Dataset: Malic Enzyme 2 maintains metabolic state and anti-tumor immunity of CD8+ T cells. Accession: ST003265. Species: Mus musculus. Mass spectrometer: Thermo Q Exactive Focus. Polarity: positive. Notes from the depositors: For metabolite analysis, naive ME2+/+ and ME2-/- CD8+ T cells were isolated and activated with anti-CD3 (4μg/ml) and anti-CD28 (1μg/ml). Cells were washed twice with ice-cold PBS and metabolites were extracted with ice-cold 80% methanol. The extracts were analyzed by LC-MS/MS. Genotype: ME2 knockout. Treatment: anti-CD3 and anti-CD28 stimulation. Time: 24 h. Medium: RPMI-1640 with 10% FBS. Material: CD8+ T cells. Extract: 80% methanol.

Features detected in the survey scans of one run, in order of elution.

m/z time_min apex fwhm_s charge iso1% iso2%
219.047 25.12 1.7e6 14 1 14 -
236.074 25.12 6.8e5 16 1 14 -
217.107 25.12 4.2e5 14 - - -
360.985 25.12 3.4e5 45 - - -
501.199 25.13 1.2e5 208 - - -
240.232 25.15 6.7e5 24 - - -
200.201 25.15 1.2e5 277 - - -
301.285 25.16 2.0e6 24 - - -
274.274 25.16 1.7e6 9 1 16 -
114.091 25.16 1.7e6 265 1 8 -
318.300 25.16 3.6e5 11 - - -
228.232 25.16 2.3e5 314 - - -
143.081 25.16 1.2e5 6 - - -
241.029 25.16 1.1e5 7 - - -
205.086 25.18 1.0e6 416 1 16 -
89.060 25.18 3.1e5 423 - - -
324.217 25.18 1.4e5 25 - - -
288.290 25.19 1.8e5 13 - - -
256.263 25.21 4.7e5 15 - - -
302.288 25.21 3.7e5 21 - - -
971.067 25.21 1.5e5 11 - - -
282.279 25.22 2.4e6 14 1 18 -
329.005 25.22 2.5e5 480 - - -
357.347 25.22 2.4e5 36 - - -
299.058 25.22 1.7e5 72 - - -
172.170 25.22 1.2e5 155 - - -
328.267 25.24 3.1e5 32 - - -
310.310 25.24 2.7e5 11 - - -
172.097 25.24 1.3e5 49 - - -
211.169 25.24 1.2e5 36 - - -
284.295 25.25 3.4e5 12 - - -
246.243 25.25 2.9e5 12 - - -
381.297 25.25 2.7e5 13 - - -
262.237 25.25 2.1e5 17 - - -
330.336 25.25 2.0e5 11 - - -
376.297 25.25 1.6e5 14 - - -
193.159 25.25 1.4e5 18 - - -
83.086 25.25 1.2e5 48 - - -
228.196 25.27 1.1e6 33 - - -
675.676 25.27 2.4e5 6 - - -
